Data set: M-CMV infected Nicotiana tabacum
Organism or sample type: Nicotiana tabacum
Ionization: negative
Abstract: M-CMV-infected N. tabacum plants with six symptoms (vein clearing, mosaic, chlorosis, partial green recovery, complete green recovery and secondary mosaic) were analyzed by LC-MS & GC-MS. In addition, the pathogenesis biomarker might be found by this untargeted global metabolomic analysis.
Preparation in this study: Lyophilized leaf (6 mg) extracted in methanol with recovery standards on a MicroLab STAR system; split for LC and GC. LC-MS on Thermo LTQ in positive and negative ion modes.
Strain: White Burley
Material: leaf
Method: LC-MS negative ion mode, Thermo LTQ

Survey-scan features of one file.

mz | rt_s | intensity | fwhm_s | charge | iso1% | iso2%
86.3 | 6 | 1.0e3 | 22 | - | - | -
244.6 | 8 | 5.4e2 | 5 | - | - | -
619.1 | 33 | 7.6e2 | 4 | - | - | -
407.1 | 33 | 4.8e3 | 2 | 1 | 31 | -
405.0 | 33 | 4.8e3 | 2 | - | - | -
596.9 | 33 | 3.4e3 | 2 | 1 | 23 | 15
85.1 | 33 | 2.3e3 | 3 | - | - | -
638.3 | 33 | 2.0e3 | 3 | 1 | 20 | -
381.2 | 33 | 1.2e3 | 3 | - | - | -
421.1 | 33 | 1.0e3 | 2 | - | - | -
409.1 | 34 | 5.0e3 | 2 | 1 | 11 | -
427.1 | 34 | 2.3e3 | 2 | - | - | -
397.1 | 34 | 6.1e2 | 1 | - | - | -
503.1 | 34 | 7.3e2 | 2 | - | - | -
293.1 | 34 | 5.7e2 | 2 | - | - | -
350.2 | 36 | 1.1e3 | 2 | - | - | -
300.1 | 36 | 5.4e3 | 2 | - | - | -
301.0 | 36 | 4.6e3 | 2 | - | - | -
351.1 | 36 | 4.4e3 | 3 | - | - | -
88.2 | 36 | 3.4e3 | 3 | - | - | -
552.9 | 36 | 2.3e3 | 3 | - | - | -
110.3 | 36 | 2.1e3 | 2 | - | - | -
519.1 | 36 | 1.9e3 | 3 | - | - | -
243.1 | 36 | 4.3e3 | 3 | - | - | -
386.7 | 36 | 3.5e3 | 2 | - | - | -
450.7 | 36 | 2.9e3 | 5 | - | - | -
188.1 | 36 | 2.5e3 | 2 | - | - | -
364.4 | 36 | 2.3e3 | 3 | - | - | -
315.9 | 36 | 6.1e2 | 3 | - | - | -
221.0 | 37 | 4.6e3 | 4 | - | - | -
451.0 | 37 | 4.0e3 | 3 | - | - | -
241.1 | 37 | 3.6e3 | 3 | - | - | -
430.9 | 37 | 3.3e3 | 6 | - | - | -
142.1 | 37 | 2.8e3 | 2 | - | - | -
177.1 | 37 | 2.7e3 | 2 | - | - | -
151.0 | 37 | 2.6e3 | 3 | - | - | -
187.1 | 37 | 1.4e3 | 1 | - | - | -
384.9 | 37 | 5.1e3 | 2 | - | - | -
306.2 | 37 | 4.9e3 | 2 | - | - | -
329.0 | 37 | 4.6e3 | 1 | - | - | -
